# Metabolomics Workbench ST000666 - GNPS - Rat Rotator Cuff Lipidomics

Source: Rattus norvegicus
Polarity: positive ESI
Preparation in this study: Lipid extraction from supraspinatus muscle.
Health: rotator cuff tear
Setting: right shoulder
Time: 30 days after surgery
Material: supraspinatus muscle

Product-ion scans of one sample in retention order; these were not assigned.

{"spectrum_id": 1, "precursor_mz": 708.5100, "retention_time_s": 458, "mz": [294.317, 307.300, 313.273, 392.292, 551.329, 563.540, 607.390, 663.454, 685.432, 704.560, 708.509], "I": [49, 47, 736, 381, 45, 129, 68, 148, 97, 999, 363]}

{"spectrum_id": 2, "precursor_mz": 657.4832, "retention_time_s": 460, "mz": [527.481, 545.493, 601.520, 619.529, 657.484], "I": [61, 48, 332, 737, 999]}

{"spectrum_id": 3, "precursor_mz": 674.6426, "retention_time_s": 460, "mz": [601.519, 616.174, 619.529, 657.484, 674.642], "I": [79, 145, 201, 999, 103]}

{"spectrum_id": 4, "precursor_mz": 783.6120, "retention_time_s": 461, "mz": [184.072, 264.269, 265.271, 389.306, 390.308, 391.311, 392.293, 602.587, 603.587, 621.601, 639.571, 641.584, 642.590, 780.591], "I": [300, 94, 57, 765, 52, 67, 319, 46, 209, 77, 172, 56, 635, 999]}

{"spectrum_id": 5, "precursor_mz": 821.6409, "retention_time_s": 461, "mz": [184.073, 603.589, 638.586, 642.590, 762.580, 763.607, 780.591, 783.590, 783.650, 821.651], "I": [102, 105, 72, 281, 115, 104, 63, 999, 479, 994]}

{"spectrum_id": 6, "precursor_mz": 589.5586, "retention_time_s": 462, "mz": [250.252, 252.267, 264.270, 282.275, 282.293, 292.298, 292.309, 307.298, 532.532, 544.559, 562.556, 571.541, 589.556], "I": [79, 127, 863, 66, 45, 36, 37, 301, 37, 68, 789, 39, 999]}

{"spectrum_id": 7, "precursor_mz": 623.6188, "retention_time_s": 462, "mz": [59.063, 264.268, 299.258, 313.280, 314.279, 339.289, 528.483, 563.503, 589.556, 598.523, 598.547, 602.519, 602.580, 602.600, 603.517, 620.535, 620.596, 623.623], "I": [78, 173, 41, 79, 61, 121, 90, 409, 69, 60, 102, 567, 49, 41, 806, 999, 300, 394]}

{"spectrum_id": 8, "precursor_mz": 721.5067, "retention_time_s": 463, "mz": [59.063, 184.073, 339.283, 371.052, 377.264, 379.284, 380.286, 563.497, 579.524, 579.543, 580.536, 600.508, 602.519, 603.529, 604.529, 604.543, 606.544, 616.182, 617.177, 617.214, 620.530, 620.579, 623.617, 633.184, 639.575, 639.609, 651.534, 660.517, 669.544, 677.538, 677.564, 691.336, 691.525, 691.635, 719.247, 721.509], "I": [88, 9, 7, 7, 10, 22, 26, 9, 9, 17, 19, 33, 18, 30, 10, 7, 6, 16, 95, 7, 24, 9, 11, 7, 26, 15, 7, 17, 70, 40, 115, 11, 108, 6, 12, 999]}

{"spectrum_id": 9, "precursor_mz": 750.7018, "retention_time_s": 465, "mz": [184.073, 185.076, 379.283, 381.303, 387.290, 557.159, 571.473, 575.505, 599.501, 609.523, 616.177, 618.173, 659.533, 676.550, 750.706], "I": [283, 83, 201, 60, 76, 53, 42, 52, 128, 44, 999, 46, 83, 690, 190]}

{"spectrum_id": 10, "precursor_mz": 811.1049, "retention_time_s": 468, "mz": [184.073, 264.269, 616.177, 617.179, 627.587, 630.620, 751.579, 788.591, 788.670, 792.671], "I": [397, 58, 129, 470, 173, 101, 282, 63, 999, 259]}

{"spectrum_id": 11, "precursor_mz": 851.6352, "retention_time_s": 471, "mz": [184.072, 313.205, 607.460, 645.549, 667.525, 792.568, 851.644], "I": [20, 23, 44, 21, 424, 125, 999]}

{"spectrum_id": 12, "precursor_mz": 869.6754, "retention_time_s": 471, "mz": [59.063, 631.621, 667.529, 792.569, 793.673, 811.606, 811.678, 851.644], "I": [47, 62, 55, 159, 137, 84, 40, 999]}

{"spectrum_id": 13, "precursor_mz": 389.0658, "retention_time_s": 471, "mz": [116.968, 195.036, 371.054, 389.064], "I": [132, 999, 181, 45]}

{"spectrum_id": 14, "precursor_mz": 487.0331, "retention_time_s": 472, "mz": [195.036, 371.055, 389.064, 427.011, 445.019], "I": [999, 209, 57, 109, 77]}

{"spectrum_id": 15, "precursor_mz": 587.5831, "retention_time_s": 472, "mz": [313.274, 314.277, 551.501, 552.507, 570.515], "I": [575, 591, 123, 999, 78]}

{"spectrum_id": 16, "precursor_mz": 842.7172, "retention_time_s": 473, "mz": [184.072, 264.268, 586.595, 591.503, 604.604, 625.516, 696.648, 700.544, 766.572, 766.655, 784.590], "I": [467, 136, 75, 43, 51, 90, 193, 41, 582, 999, 145]}

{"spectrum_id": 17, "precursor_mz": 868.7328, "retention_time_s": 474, "mz": [184.073, 766.570, 766.658, 784.584, 810.601, 842.665, 868.732], "I": [110, 59, 112, 43, 117, 999, 319]}

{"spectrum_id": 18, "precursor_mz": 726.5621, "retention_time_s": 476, "mz": [239.236, 257.248, 265.252, 313.274, 339.290, 381.300, 577.520, 726.567], "I": [46, 56, 56, 863, 843, 67, 999, 246]}

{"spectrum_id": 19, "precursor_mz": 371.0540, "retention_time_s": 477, "mz": [116.968, 195.035, 268.951, 310.998, 313.275, 329.008, 339.290, 371.054], "I": [91, 501, 45, 51, 52, 137, 999, 572]}

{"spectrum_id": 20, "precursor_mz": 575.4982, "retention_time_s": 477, "mz": [184.854, 195.036, 268.951, 310.995, 313.278, 329.007, 339.290, 353.043, 371.055, 575.504], "I": [58, 744, 99, 97, 53, 242, 908, 66, 999, 496]}

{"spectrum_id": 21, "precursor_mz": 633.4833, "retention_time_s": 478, "mz": [617.512, 627.537, 633.484], "I": [999, 388, 839]}

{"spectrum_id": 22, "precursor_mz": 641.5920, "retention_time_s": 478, "mz": [339.288, 340.291, 341.296, 342.298, 606.543, 617.510, 624.555, 627.542, 633.485], "I": [77, 167, 185, 94, 351, 799, 57, 273, 999]}

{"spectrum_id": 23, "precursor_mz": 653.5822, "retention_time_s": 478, "mz": [59.063, 263.238, 264.242, 293.227, 311.238, 339.291, 340.295, 341.296, 342.298, 353.267, 354.273, 355.285, 356.288, 379.285, 380.288, 381.301, 382.305, 385.273, 407.316, 408.319, 548.477, 575.497, 576.507, 606.546, 617.513, 624.555, 627.545, 633.485, 635.542, 636.529, 641.509, 641.588], "I": [122, 83, 83, 49, 129, 75, 196, 181, 118, 47, 49, 482, 590, 620, 999, 105, 143, 42, 73, 142, 205, 50, 668, 439, 467, 49, 182, 685, 90, 60, 62, 249]}

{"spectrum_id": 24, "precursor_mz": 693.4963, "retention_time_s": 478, "mz": [321.210, 339.220, 355.285, 356.289, 379.285, 380.289, 548.477, 576.509, 606.554, 633.480, 653.556], "I": [99, 43, 133, 144, 144, 210, 73, 218, 42, 247, 999]}

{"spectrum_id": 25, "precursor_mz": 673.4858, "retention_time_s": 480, "mz": [355.284, 379.285, 381.308, 385.274, 407.316, 547.468, 575.505, 603.544, 652.552, 653.550, 670.549, 670.599, 673.481], "I": [384, 690, 46, 64, 141, 173, 559, 82, 999, 78, 372, 63, 337]}

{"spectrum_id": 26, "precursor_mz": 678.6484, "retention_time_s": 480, "mz": [59.063, 263.236, 355.285, 379.286, 381.298, 389.307, 407.319, 547.477, 575.498, 601.526, 617.173, 618.175, 652.550, 652.613, 653.549, 670.519, 670.548, 670.569, 670.609, 673.480, 673.537, 673.573, 673.620, 678.649], "I": [90, 46, 310, 537, 67, 54, 165, 138, 536, 43, 45, 90, 999, 75, 116, 88, 204, 80, 69, 609, 98, 135, 74, 333]}

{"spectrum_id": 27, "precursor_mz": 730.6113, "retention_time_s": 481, "mz": [184.073, 339.289, 367.327, 389.305, 392.289, 579.535, 589.555, 601.515, 617.512, 645.530, 652.559, 653.552, 657.170, 667.476, 670.535, 671.562, 688.204, 688.585, 688.637, 695.573, 699.184, 699.493, 699.555, 699.591, 699.631, 699.673, 713.584], "I": [98, 623, 62, 125, 141, 150, 138, 268, 348, 131, 44, 473, 234, 70, 72, 549, 331, 764, 48, 64, 129, 999, 51, 80, 75, 63, 105]}

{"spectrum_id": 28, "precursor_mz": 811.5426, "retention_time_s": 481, "mz": [184.073, 217.018, 616.177, 617.181, 617.513, 699.498, 730.585, 752.587, 793.680], "I": [314, 59, 162, 999, 145, 56, 227, 42, 84]}

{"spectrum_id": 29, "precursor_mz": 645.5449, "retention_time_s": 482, "mz": [269.226, 287.237, 341.305, 361.273, 627.533, 643.528, 645.541], "I": [52, 126, 169, 43, 46, 666, 999]}

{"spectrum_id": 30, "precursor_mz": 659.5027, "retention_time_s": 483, "mz": [197.081, 269.228, 287.238, 341.304, 643.524, 645.541, 657.507, 659.501], "I": [40, 43, 50, 97, 194, 968, 480, 999]}

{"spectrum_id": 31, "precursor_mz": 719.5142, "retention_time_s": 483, "mz": [59.064, 319.194, 321.209, 339.220, 341.306, 379.284, 380.287, 381.298, 382.301, 407.316, 408.320, 574.494, 602.523, 627.532, 645.548, 659.493, 662.560, 679.569, 679.634, 719.510], "I": [43, 89, 111, 56, 280, 173, 222, 148, 208, 55, 69, 97, 220, 92, 89, 247, 247, 999, 80, 811]}

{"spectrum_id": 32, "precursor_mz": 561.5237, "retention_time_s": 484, "mz": [217.018, 387.293, 411.049, 561.522], "I": [999, 50, 161, 166]}

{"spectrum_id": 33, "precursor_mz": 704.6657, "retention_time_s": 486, "mz": [59.063, 311.295, 429.088, 628.605, 666.642, 667.527, 667.644, 683.518, 684.201, 704.665], "I": [159, 31, 24, 80, 86, 456, 117, 36, 72, 999]}

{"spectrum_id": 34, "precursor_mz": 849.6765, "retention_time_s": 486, "mz": [628.606, 666.629, 667.526, 667.640, 684.203, 704.563, 704.665, 790.611, 849.683], "I": [64, 132, 308, 59, 65, 68, 999, 107, 648]}

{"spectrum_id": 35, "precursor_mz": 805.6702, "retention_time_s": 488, "mz": [184.073, 629.545, 629.608, 647.559, 668.535, 668.596, 805.665], "I": [54, 50, 60, 42, 185, 999, 485]}

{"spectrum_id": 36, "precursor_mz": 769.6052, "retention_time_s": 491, "mz": [184.073, 367.322, 628.539, 758.574], "I": [84, 74, 126, 999]}

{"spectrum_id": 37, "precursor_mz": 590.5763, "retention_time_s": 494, "mz": [149.133, 250.244, 264.273, 572.584], "I": [83, 108, 999, 327]}

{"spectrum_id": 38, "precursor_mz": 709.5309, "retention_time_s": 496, "mz": [405.301, 407.315, 409.330, 599.502, 616.179, 687.559, 704.580, 709.540], "I": [92, 303, 95, 300, 45, 131, 999, 382]}

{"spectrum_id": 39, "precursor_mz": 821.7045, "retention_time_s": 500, "mz": [184.074, 355.285, 383.316, 522.388, 523.471, 524.405, 551.503, 602.524, 628.550, 638.642, 762.634, 763.605, 821.708], "I": [7, 82, 23, 11, 33, 8, 27, 8, 123, 75, 177, 14, 999]}

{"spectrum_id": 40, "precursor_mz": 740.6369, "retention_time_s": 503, "mz": [239.242, 293.226, 311.236, 313.273, 339.297, 355.286, 356.290, 381.302, 382.305, 383.317, 384.321, 410.334, 455.314, 467.372, 549.487, 550.490, 578.519, 579.533, 599.501, 619.533, 623.498, 632.633, 646.552, 655.572, 655.623, 680.532, 728.582, 740.641], "I": [44, 41, 49, 45, 42, 78, 103, 216, 246, 334, 103, 71, 81, 159, 44, 291, 168, 60, 92, 267, 68, 75, 55, 999, 71, 41, 678, 286]}
